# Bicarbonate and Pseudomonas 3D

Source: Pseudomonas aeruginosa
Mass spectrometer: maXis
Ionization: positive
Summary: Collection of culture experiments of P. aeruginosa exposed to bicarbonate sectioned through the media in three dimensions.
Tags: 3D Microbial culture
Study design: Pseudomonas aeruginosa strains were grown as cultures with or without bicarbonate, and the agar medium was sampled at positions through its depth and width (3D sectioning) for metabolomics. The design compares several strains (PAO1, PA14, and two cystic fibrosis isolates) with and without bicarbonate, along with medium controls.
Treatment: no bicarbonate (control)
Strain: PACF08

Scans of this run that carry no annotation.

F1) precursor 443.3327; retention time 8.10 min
143.941 (1127)
150.133 (1074)
165.095 (1022)
248.954 (1438)
300.047 (1179)
306.124 (1040)
342.162 (1196)
343.193 (1317)
349.314 (988)
371.182 (988)
389.992 (1057)
396.251 (1144)
401.304 (1040)
443.333 (10000)

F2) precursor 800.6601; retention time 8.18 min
99.118 (1406)
184.073 (10000)
264.268 (2834)
280.273 (1736)
282.282 (1604)
313.274 (1362)
323.338 (1362)
359.967 (1296)
375.045 (1340)
404.288 (1340)
471.231 (1692)
602.588 (3296)
603.590 (1670)
659.614 (1362)

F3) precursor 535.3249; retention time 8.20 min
148.121 (1461)
152.105 (1281)
249.152 (1505)
264.272 (4136)
264.307 (1416)
265.271 (1438)
267.191 (1416)
277.206 (1461)
282.276 (1326)
315.201 (1304)
337.370 (1483)
375.195 (1730)
392.288 (1416)
535.326 (10000)

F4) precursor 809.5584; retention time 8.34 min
120.971 (1216)
184.075 (10000)
185.076 (997)
232.109 (1064)
236.026 (1199)
321.240 (1014)
325.243 (997)
349.240 (1081)
376.209 (1047)
401.089 (997)
739.625 (1030)
767.050 (1098)
807.284 (1149)
809.560 (7734)

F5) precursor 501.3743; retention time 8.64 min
110.072 (1259)
121.061 (1346)
162.102 (1368)
203.093 (1281)
209.192 (1346)
232.936 (1259)
235.132 (1744)
301.205 (1259)
307.265 (1368)
322.245 (1434)
327.141 (1545)
445.314 (1324)
455.302 (1302)
501.376 (10000)

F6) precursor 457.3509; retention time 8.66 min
164.927 (908)
166.998 (830)
185.065 (714)
193.090 (830)
204.185 (778)
229.093 (765)
277.206 (726)
292.231 (778)
305.248 (817)
389.910 (1012)
442.195 (791)
454.493 (714)
455.243 (882)
457.351 (10000)

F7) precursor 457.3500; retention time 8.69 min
83.083 (1064)
95.087 (1915)
107.085 (1129)
123.954 (884)
133.098 (900)
144.089 (851)
152.002 (1031)
319.259 (867)
339.290 (949)
344.221 (1080)
347.174 (966)
412.103 (867)
418.378 (867)
457.349 (10000)

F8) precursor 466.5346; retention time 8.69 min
90.037 (1753)
100.082 (1236)
113.108 (1371)
119.083 (1393)
121.068 (1550)
128.080 (1393)
142.980 (1461)
191.112 (1259)
203.116 (1775)
209.115 (1259)
282.150 (1820)
350.132 (1259)
382.375 (1281)
466.533 (10000)

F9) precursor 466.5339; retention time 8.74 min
86.097 (1075)
109.096 (950)
158.959 (903)
163.149 (903)
165.112 (903)
168.140 (1028)
181.047 (934)
197.089 (857)
211.166 (810)
216.787 (872)
243.090 (857)
291.158 (903)
301.133 (934)
466.533 (10000)

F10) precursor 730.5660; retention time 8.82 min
89.063 (566)
133.087 (748)
177.115 (1157)
184.074 (10000)
185.075 (975)
233.234 (606)
331.199 (614)
429.258 (598)
503.305 (629)
591.534 (1597)
592.538 (912)
668.509 (645)
713.541 (684)
730.567 (598)

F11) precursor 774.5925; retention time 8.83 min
122.109 (1428)
161.117 (1472)
177.114 (1296)
184.073 (10000)
224.037 (1318)
299.290 (1428)
338.049 (1318)
375.287 (1780)
475.259 (1406)
494.090 (1406)
534.256 (1318)
561.500 (1274)
589.528 (2703)
631.560 (2329)

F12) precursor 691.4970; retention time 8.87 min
75.110 (637)
134.092 (628)
166.064 (742)
173.131 (599)
184.075 (4243)
203.178 (637)
269.112 (599)
307.165 (685)
339.297 (647)
363.282 (619)
389.298 (619)
421.244 (685)
551.510 (1190)
691.496 (10000)

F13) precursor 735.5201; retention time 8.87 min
118.053 (612)
184.074 (10000)
185.079 (1180)
202.120 (622)
321.101 (612)
369.258 (622)
373.226 (612)
392.316 (730)
393.297 (640)
591.530 (856)
591.586 (658)
592.540 (748)
599.495 (676)
735.521 (2920)

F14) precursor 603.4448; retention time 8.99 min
107.087 (1670)
140.066 (1456)
173.089 (1242)
189.122 (1328)
206.090 (1477)
227.136 (1242)
284.274 (1456)
307.182 (1434)
321.240 (1948)
334.282 (1242)
351.256 (1584)
429.217 (1349)
436.342 (1349)
603.446 (10000)

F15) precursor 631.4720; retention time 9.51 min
237.114 (1274)
256.258 (1317)
263.093 (1274)
291.236 (2462)
294.205 (1404)
301.136 (1361)
319.264 (1426)
321.240 (1274)
353.270 (1339)
375.291 (1771)
568.369 (1469)
629.460 (2527)
629.548 (1879)
631.475 (10000)

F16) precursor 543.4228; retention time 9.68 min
93.070 (1542)
94.065 (1564)
97.063 (1476)
99.067 (1938)
109.102 (3237)
177.169 (1476)
192.979 (1938)
217.123 (1432)
225.136 (1586)
226.124 (1608)
260.142 (1630)
541.383 (1740)
541.510 (1630)
543.420 (10000)

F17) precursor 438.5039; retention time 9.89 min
81.068 (1010)
97.100 (967)
98.070 (853)
137.099 (939)
173.139 (939)
213.193 (853)
243.068 (939)
270.313 (925)
278.118 (896)
324.206 (1024)
386.347 (1110)
390.350 (911)
395.326 (995)
438.506 (10000)

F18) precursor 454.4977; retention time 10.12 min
101.072 (2542)
121.013 (1080)
133.065 (1080)
179.105 (1096)
226.256 (1893)
240.233 (2507)
258.277 (1063)
263.239 (1063)
284.200 (1130)
331.340 (1063)
367.873 (1113)
413.267 (1246)
436.487 (1412)
454.498 (10000)

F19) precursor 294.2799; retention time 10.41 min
81.073 (1302)
82.064 (1176)
93.066 (1230)
97.030 (1248)
97.053 (1953)
109.096 (1284)
117.068 (1140)
144.087 (1121)
151.077 (1356)
165.128 (1393)
176.120 (1248)
212.100 (1212)
223.092 (1193)
294.280 (10000)

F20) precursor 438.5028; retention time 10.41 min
101.075 (1858)
109.071 (1826)
124.087 (1919)
130.092 (2043)
139.073 (2384)
155.145 (1951)
163.154 (2106)
177.015 (2167)
236.243 (2106)
375.365 (2942)
393.335 (2756)
394.405 (4241)
419.391 (2507)
438.503 (10000)

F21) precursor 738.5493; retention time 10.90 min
120.968 (2297)
184.075 (3179)
185.075 (1365)
260.196 (1053)
272.267 (1053)
303.157 (1036)
376.216 (1105)
449.367 (1261)
577.509 (1002)
599.489 (1226)
601.515 (1416)
675.514 (1071)
736.520 (1019)
738.542 (10000)

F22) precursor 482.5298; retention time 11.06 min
116.053 (2791)
164.941 (1678)
226.258 (3555)
231.240 (1605)
254.286 (2346)
256.266 (3308)
258.276 (1704)
271.032 (1852)
282.316 (1581)
359.801 (1827)
464.522 (1678)
480.512 (10000)
480.550 (9629)
482.530 (8198)

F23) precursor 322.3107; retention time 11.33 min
97.051 (870)
99.057 (913)
109.104 (1340)
110.060 (1355)
135.082 (1056)
152.110 (842)
168.138 (884)
171.081 (1070)
181.085 (842)
245.192 (942)
279.116 (784)
319.305 (828)
320.325 (913)
322.311 (10000)

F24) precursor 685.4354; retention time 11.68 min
107.966 (1516)
165.113 (1289)
177.111 (1493)
225.083 (1403)
240.244 (1222)
329.324 (1199)
356.067 (2285)
360.028 (1448)
372.191 (1561)
459.095 (1403)
494.568 (1222)
681.498 (1222)
682.695 (1403)
685.437 (10000)

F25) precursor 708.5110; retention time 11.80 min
184.074 (1201)
495.062 (734)
495.265 (4272)
496.270 (1691)
551.330 (6509)
552.331 (1512)
607.391 (10000)
608.395 (3782)
609.394 (1602)
663.455 (7207)
664.457 (6084)
665.458 (2915)
706.488 (1190)
708.506 (1168)

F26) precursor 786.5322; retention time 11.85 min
98.980 (1710)
123.088 (2708)
124.088 (10000)
124.118 (1426)
179.979 (1544)
184.075 (6079)
227.202 (1378)
461.337 (1497)
495.253 (2185)
511.374 (1426)
608.396 (1733)
650.447 (1331)
784.517 (1378)
784.609 (1449)

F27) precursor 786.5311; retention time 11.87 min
92.112 (1738)
107.061 (2147)
124.087 (6074)
125.074 (1350)
125.094 (1350)
146.981 (1390)
184.073 (10000)
227.208 (1370)
325.149 (1166)
336.191 (1677)
471.144 (1390)
490.825 (1309)
647.468 (1186)
701.402 (1942)

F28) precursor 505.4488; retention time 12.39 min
114.091 (1649)
123.084 (1729)
242.290 (1888)
256.264 (10000)
270.323 (1809)
275.089 (1835)
284.295 (5107)
298.314 (2021)
414.750 (1968)
446.406 (1676)
461.295 (1995)
461.343 (2128)
469.416 (1835)
503.302 (2261)

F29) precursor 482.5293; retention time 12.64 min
106.065 (1238)
114.091 (1270)
116.055 (1851)
140.144 (1101)
203.175 (1254)
226.252 (1437)
254.284 (2003)
259.297 (1300)
282.321 (1483)
301.139 (1132)
355.294 (1254)
479.573 (1238)
480.545 (2661)
482.530 (10000)

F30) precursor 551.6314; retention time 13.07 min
98.070 (3383)
101.069 (6233)
124.091 (2948)
143.084 (3238)
162.997 (2948)
253.237 (3383)
270.273 (2852)
297.250 (2852)
357.141 (3673)
375.175 (3141)
429.315 (3286)
493.330 (2900)
507.568 (3141)
551.632 (10000)

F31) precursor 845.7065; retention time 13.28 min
82.945 (1121)
146.981 (1284)
184.073 (10000)
275.243 (1284)
382.837 (1230)
509.195 (1393)
591.546 (1157)
659.605 (1990)
661.613 (3345)
662.613 (3381)
663.630 (1284)
701.655 (1465)
703.665 (1157)
845.716 (1483)

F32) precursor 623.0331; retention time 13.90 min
152.058 (4559)
435.768 (5174)
453.175 (6664)
508.294 (4648)
511.409 (6401)
513.879 (5789)
533.732 (4298)
539.935 (4822)
540.005 (7279)
547.193 (5000)
550.844 (5526)
561.320 (6053)
566.782 (4737)
623.032 (10000)
